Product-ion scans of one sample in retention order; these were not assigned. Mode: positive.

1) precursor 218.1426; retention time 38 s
[189.901, 17];[179.923, 16];[176.932, 13];[160.067, 22];[159.066, 51];[149.043, 17];[134.951, 11];[134.911, 11];
[131.914, 16];[131.090, 19];[130.139, 22];[116.119, 17];[115.038, 21];[100.047, 15];[99.046, 100];[98.992, 19];
[89.059, 3];[46.005, 18]

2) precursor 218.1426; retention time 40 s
[194.931, 9];[188.122, 10];[176.939, 8];[171.112, 9];[162.928, 11];[159.065, 21];[114.996, 11];[103.053, 13];
[102.928, 10];[99.044, 100];[82.992, 15];[44.950, 13]

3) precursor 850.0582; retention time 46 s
[832.149, 20];[809.029, 36];[808.968, 27];[808.074, 37];[808.007, 100];[807.390, 20];[805.649, 20];[804.717, 14];
[757.667, 32];[676.001, 28];[655.981, 31];[648.763, 23];[638.819, 41];[586.095, 18];[545.901, 28];[543.964, 33];
[533.510, 42];[527.592, 37];[493.889, 9];[490.917, 23];[456.396, 47];[441.991, 52];[429.965, 27];[342.926, 37];
[337.123, 38];[326.886, 34];[306.317, 27];[222.801, 42];[192.952, 41];[154.989, 35]

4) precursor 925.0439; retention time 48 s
[923.156, 2];[923.015, 38];[922.284, 3];[922.157, 4];[922.010, 100];[819.623, 3];[809.999, 2];[790.990, 4];
[789.996, 18];[786.847, 2];[769.883, 2];[749.766, 2];[679.124, 2];[678.978, 3];[677.976, 9];[677.772, 2];
[651.381, 3];[638.000, 2];[565.960, 4];[545.959, 3];[543.981, 2];[459.953, 3];[459.002, 3];[454.941, 3];
[453.952, 5];[449.399, 2];[421.988, 2];[416.007, 2];[341.979, 2];[341.935, 4];[339.925, 3];[320.923, 2];
[259.952, 3];[216.943, 3];[211.939, 2];[119.132, 2]

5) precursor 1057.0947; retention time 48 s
[1039.960, 53];[1021.952, 40];[966.278, 16];[950.487, 40];[946.735, 16];[946.019, 10];[945.000, 32];[944.954, 26];
[944.122, 31];[943.996, 100];[943.480, 31];[879.987, 38];[873.646, 30];[864.973, 44];[856.943, 39];[835.263, 17];
[829.945, 42];[769.922, 23];[763.144, 27];[698.709, 11];[698.234, 21];[697.872, 19];[692.562, 13];[668.328, 23];
[482.924, 43];[465.261, 32];[449.960, 37];[442.807, 56];[435.147, 52];[390.814, 38];[286.289, 43];[263.201, 39];
[146.852, 6];[136.075, 82];[135.004, 54]

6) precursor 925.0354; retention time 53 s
[923.012, 32];[922.008, 100];[920.278, 3];[877.769, 3];[790.980, 3];[789.990, 11];[679.968, 3];[678.992, 3];
[678.945, 3];[677.982, 11];[658.990, 3];[565.960, 6];[563.979, 3];[503.967, 3];[481.141, 3];[461.320, 3];
[457.966, 3];[457.350, 3];[454.939, 5];[453.947, 5];[434.947, 3];[431.944, 3];[413.927, 3];[348.406, 3];
[341.935, 4];[321.930, 3];[319.958, 3];[301.909, 3];[297.843, 3];[250.918, 4];[248.913, 3];[229.919, 3];
[227.934, 3];[210.952, 3];[149.029, 3];[148.163, 3]

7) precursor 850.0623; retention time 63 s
[809.998, 22];[808.999, 49];[808.209, 19];[807.986, 100];[807.886, 21];[807.694, 13];[805.196, 10];[789.997, 20];
[716.006, 20];[711.190, 12];[707.717, 21];[698.750, 12];[696.012, 14];[677.259, 16];[676.233, 20];[675.985, 14];
[671.754, 20];[655.965, 17];[641.654, 27];[641.135, 26];[635.980, 10];[624.607, 17];[566.723, 18];[564.943, 11];
[543.940, 20];[501.071, 14];[451.938, 10];[451.777, 14];[409.952, 29];[393.778, 22];[389.002, 21];[359.960, 22];
[299.955, 17];[276.967, 29];[189.013, 23];[151.037, 30]

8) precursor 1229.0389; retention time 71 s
[1229.034, 100];[1227.394, 16];[1206.219, 21];[1099.009, 22];[1098.890, 14];[1096.997, 34];[1059.810, 5];[992.770, 34];
[992.525, 33];[984.965, 24];[954.652, 22];[872.993, 25];[852.980, 27];[806.112, 31];[743.593, 9];[741.024, 8];
[736.901, 14];[720.915, 25];[701.384, 17];[579.498, 20];[377.250, 14];[202.859, 22];[152.915, 43];[141.910, 20];
[106.967, 28];[91.091, 48];[69.099, 22]

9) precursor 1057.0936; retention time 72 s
[1045.063, 14];[1039.922, 14];[995.958, 12];[985.952, 3];[977.957, 20];[945.976, 21];[945.020, 31];[943.989, 91];
[879.981, 25];[870.725, 18];[835.689, 18];[790.255, 5];[778.911, 14];[775.936, 20];[769.033, 7];[763.650, 22];
[747.517, 20];[739.204, 19];[739.085, 16];[659.799, 13];[636.929, 25];[608.738, 9];[589.342, 11];[525.970, 18];
[137.081, 28];[136.076, 100]

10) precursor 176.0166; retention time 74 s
[168.929, 89];[156.958, 87];[138.954, 67];[120.940, 100];[116.976, 76];[101.000, 96]

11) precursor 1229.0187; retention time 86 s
[1139.530, 64];[1115.997, 41];[1099.002, 38];[1097.008, 100];[1050.990, 52];[986.977, 30];[985.833, 42];[984.947, 47];
[984.534, 30];[979.874, 50];[970.521, 33];[946.557, 79];[915.002, 50];[873.987, 39];[872.963, 61];[871.482, 42];
[869.767, 35];[852.968, 45];[760.935, 45];[748.986, 61];[741.933, 33];[740.947, 62];[737.727, 47];[658.450, 56];
[631.651, 35];[615.197, 38];[608.070, 70];[540.705, 59];[508.723, 35];[477.807, 39];[471.260, 82];[409.711, 47];
[288.036, 52];[229.922, 45];[107.967, 58];[100.017, 30]

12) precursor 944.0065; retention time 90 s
[898.546, 60];[770.027, 88];[677.948, 98];[661.748, 77];[658.123, 72];[645.107, 100];[634.683, 58];[629.607, 79];
[627.053, 84];[626.928, 67];[623.246, 60];[591.731, 51];[567.691, 72];[567.264, 16];[545.952, 72];[541.659, 56];
[530.815, 95];[482.832, 56];[365.091, 86];[352.911, 95];[313.031, 26];[261.178, 53];[133.981, 74]

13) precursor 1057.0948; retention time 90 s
[1047.948, 21];[1039.929, 18];[977.553, 4];[973.984, 12];[947.593, 20];[946.062, 24];[945.956, 40];[945.573, 19];
[945.028, 38];[944.978, 74];[944.410, 12];[944.110, 21];[944.018, 79];[943.971, 100];[918.082, 37];[875.930, 21];
[829.962, 33];[815.667, 29];[789.897, 25];[780.873, 28];[779.178, 18];[753.657, 21];[737.603, 24];[566.999, 38];
[529.289, 40];[464.879, 33];[140.066, 39];[136.074, 69]

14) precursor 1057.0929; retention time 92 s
[1052.715, 14];[1049.882, 20];[1025.946, 13];[977.516, 24];[953.054, 7];[951.893, 18];[947.569, 29];[947.508, 6];
[944.989, 62];[943.999, 100];[943.952, 41];[935.800, 27];[927.859, 13];[880.921, 42];[867.979, 8];[801.074, 26];
[774.197, 7];[758.029, 25];[740.016, 22];[703.447, 21];[657.955, 24];[649.721, 26];[562.680, 11];[158.958, 31];
[139.086, 28];[136.074, 42]

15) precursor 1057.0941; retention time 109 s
[1039.928, 23];[995.951, 23];[949.291, 17];[948.592, 13];[948.414, 13];[947.078, 13];[946.049, 21];[945.002, 60];
[944.936, 29];[943.981, 100];[943.749, 29];[934.606, 9];[919.372, 11];[916.611, 24];[880.022, 19];[877.037, 19];
[824.095, 35];[803.915, 29];[773.593, 13];[742.508, 10];[664.685, 33];[649.016, 21];[606.805, 22];[599.834, 29];
[318.119, 25];[192.061, 4];[154.086, 26];[140.125, 22];[140.071, 42];[136.074, 63]

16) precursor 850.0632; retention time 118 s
[808.997, 23];[808.007, 100];[807.643, 16];[769.021, 24];[711.004, 26];[677.999, 22];[676.974, 19];[676.006, 17];
[657.224, 25];[634.480, 16];[621.279, 16];[617.559, 24];[610.944, 16];[605.712, 15];[581.190, 19];[578.898, 16];
[569.978, 23];[563.979, 26];[544.994, 24];[455.809, 15];[453.924, 25];[431.956, 32];[424.830, 26];[411.953, 31];
[409.959, 33];[409.884, 16];[404.826, 25];[330.979, 18];[328.312, 16];[320.929, 20];[308.974, 22];[269.937, 17];
[230.882, 25];[227.922, 32];[134.999, 24];[126.962, 27]

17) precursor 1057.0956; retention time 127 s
[1039.936, 18];[1039.660, 29];[997.976, 16];[953.060, 13];[946.320, 17];[945.976, 13];[945.628, 17];[944.985, 28];
[943.993, 100];[943.438, 27];[928.369, 12];[922.968, 11];[871.201, 6];[847.821, 24];[675.976, 25];[664.598, 26];
[660.045, 26];[626.739, 21];[568.787, 9];[397.889, 27];[265.139, 18];[136.076, 75]

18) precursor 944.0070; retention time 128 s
[922.024, 70];[819.999, 54];[803.583, 57];[801.992, 41];[705.713, 67];[695.897, 85];[688.791, 63];[560.874, 96];
[551.701, 59];[545.957, 52];[527.788, 22];[519.345, 63];[506.692, 54];[498.975, 43];[480.809, 59];[480.347, 19];
[471.879, 59];[435.953, 72];[424.481, 67];[416.909, 100];[395.978, 74];[360.157, 35];[279.970, 72];[153.050, 91]

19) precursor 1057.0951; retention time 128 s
[1055.157, 5];[954.099, 12];[947.410, 8];[944.990, 23];[943.991, 100];[921.740, 11];[911.948, 8];[880.011, 16];
[836.650, 19];[729.630, 18];[681.705, 13];[670.218, 12];[527.884, 21];[459.185, 22];[451.964, 18];[418.402, 11];
[155.818, 8];[137.072, 22];[136.163, 9];[136.077, 68];[134.999, 15];[45.943, 17]

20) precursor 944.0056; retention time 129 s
[928.927, 34];[926.332, 41];[922.641, 57];[907.086, 46];[902.004, 67];[828.919, 56];[826.978, 23];[808.917, 56];
[757.695, 36];[700.604, 51];[642.265, 44];[577.650, 46];[533.984, 8];[507.503, 46];[434.214, 44];[433.389, 90];
[397.889, 41];[392.327, 18];[386.477, 84];[335.138, 100];[257.143, 66];[234.934, 64]

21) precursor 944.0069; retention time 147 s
[944.003, 100];[902.021, 21];[799.700, 11];[759.181, 11];[752.657, 12];[747.588, 18];[721.626, 14];[717.968, 18];
[703.679, 22];[702.570, 10];[698.662, 17];[685.885, 13];[666.760, 16];[618.802, 8];[611.393, 32];[549.763, 9];
[467.918, 25];[440.850, 22];[396.683, 20];[176.081, 5];[175.862, 7];[158.961, 24];[136.993, 16]

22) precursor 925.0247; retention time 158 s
[923.016, 40];[922.008, 100];[808.018, 3];[808.004, 5];[791.991, 4];[791.179, 4];[790.993, 5];[789.997, 17];
[746.424, 4];[678.997, 5];[677.969, 21];[658.978, 4];[657.973, 4];[637.989, 3];[565.959, 13];[545.961, 5];
[454.948, 3];[453.941, 7];[433.941, 3];[431.959, 5];[387.767, 3];[346.929, 3];[342.907, 3];[341.935, 5];
[328.979, 6];[319.934, 7];[311.702, 4];[301.948, 3];[256.955, 3];[250.914, 4];[248.905, 5];[247.938, 6];
[247.912, 3];[245.951, 3];[229.922, 3];[175.986, 3]

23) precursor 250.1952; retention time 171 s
[234.950, 52];[216.935, 21];[215.083, 9];[204.117, 22];[203.115, 21];[202.107, 33];[198.931, 24];[198.192, 25];
[188.841, 4];[180.920, 22];[178.995, 25];[173.080, 9];[172.926, 22];[171.106, 20];[162.070, 17];[154.906, 39];
[154.059, 19];[145.050, 100];[144.066, 26];[142.123, 23];[126.053, 28];[124.116, 29];[123.118, 62];[117.114, 28];
[116.107, 88];[102.091, 23];[102.027, 28];[100.914, 13];[99.044, 24];[95.085, 30];[70.082, 30]

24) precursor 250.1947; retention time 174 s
[234.953, 41];[216.937, 44];[211.065, 23];[198.932, 45];[161.172, 5];[150.056, 53];[139.963, 27];[132.010, 13];
[123.119, 100];[121.100, 39];[120.057, 59];[116.110, 36];[102.089, 53]

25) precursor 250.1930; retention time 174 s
[223.929, 20];[223.098, 13];[193.084, 16];[183.936, 17];[147.002, 17];[146.075, 14];[145.018, 4];[142.123, 16];
[124.119, 13];[123.117, 50];[117.112, 18];[116.107, 81];[102.093, 100];[48.951, 13]

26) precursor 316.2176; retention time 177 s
[254.912, 9];[237.109, 10];[228.139, 12];[227.886, 8];[204.818, 10];[202.102, 12];[172.978, 14];[154.041, 10];
[149.067, 14];[148.095, 9];[147.079, 14];[146.027, 10];[140.984, 14];[135.115, 14];[132.901, 10];[131.051, 12];
[128.109, 37];[124.119, 14];[123.118, 49];[121.964, 9];[121.100, 14];[115.039, 37];[109.064, 13];[108.093, 12];
[105.077, 11];[102.090, 100];[102.063, 9];[101.874, 11];[101.026, 14];[99.002, 15];[95.087, 12];[94.009, 9];
[93.072, 9];[92.878, 14];[76.973, 12];[72.952, 10]

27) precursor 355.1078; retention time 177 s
[337.084, 4];[333.927, 2];[304.895, 5];[278.882, 6];[261.039, 3];[256.940, 4];[240.112, 6];[237.026, 4];
[164.043, 9];[163.169, 2];[163.041, 100];[162.994, 3];[154.838, 6];[145.069, 5];[145.029, 22];[137.054, 4];
[136.047, 3];[135.045, 33];[121.030, 4];[117.032, 10];[107.053, 4];[106.979, 5];[95.050, 2];[81.890, 4];
[76.021, 4];[73.905, 4];[66.954, 4];[52.053, 4];[46.927, 5]

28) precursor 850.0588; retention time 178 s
[809.017, 35];[808.004, 100];[807.051, 29];[787.986, 38];[772.897, 26];[718.204, 19];[709.022, 41];[675.955, 28];
[670.930, 28];[666.899, 33];[662.758, 33];[637.292, 24];[619.664, 23];[615.060, 39];[591.223, 24];[563.981, 32];
[554.065, 39];[548.947, 36];[504.946, 19];[484.351, 27];[474.867, 28];[473.822, 17];[432.006, 24];[401.267, 36];
[399.063, 35];[378.078, 36];[377.084, 38];[340.935, 36];[307.001, 25];[269.836, 16];[258.957, 30];[254.959, 29];
[180.009, 34];[164.048, 58];[149.951, 21];[132.990, 43]

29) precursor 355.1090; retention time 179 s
[337.102, 12];[257.061, 6];[220.095, 9];[203.950, 7];[198.936, 3];[181.073, 5];[165.105, 7];[164.040, 21];
[163.073, 8];[163.040, 100];[161.021, 9];[146.033, 35];[145.028, 45];[142.026, 5];[137.047, 10];[136.112, 9];
[135.046, 80];[134.863, 6];[117.035, 10];[115.954, 9];[111.037, 4];[107.052, 11];[104.029, 8];[99.040, 10];
[97.004, 12];[78.084, 12];[74.892, 9];[67.961, 11];[67.040, 8];[52.985, 10]

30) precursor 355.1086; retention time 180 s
[294.954, 22];[285.165, 30];[236.879, 27];[227.043, 18];[181.041, 15];[164.037, 32];[163.037, 100];[147.988, 22];
[146.031, 23];[145.030, 37];[139.044, 29];[135.042, 80];[117.030, 56];[107.055, 38];[49.980, 32]

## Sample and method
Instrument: maXis
Study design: A library of known pharmacologically active compounds was pooled by plate row and analysed by LC-MS/MS to build reference spectra for a spectral library. Each run holds a pool of compounds from one library stock plate, with no biological comparison.
Sample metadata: run type: standard; extract: methanol; dose: 10 µM
Title: NIH Pharmacologically Active Library
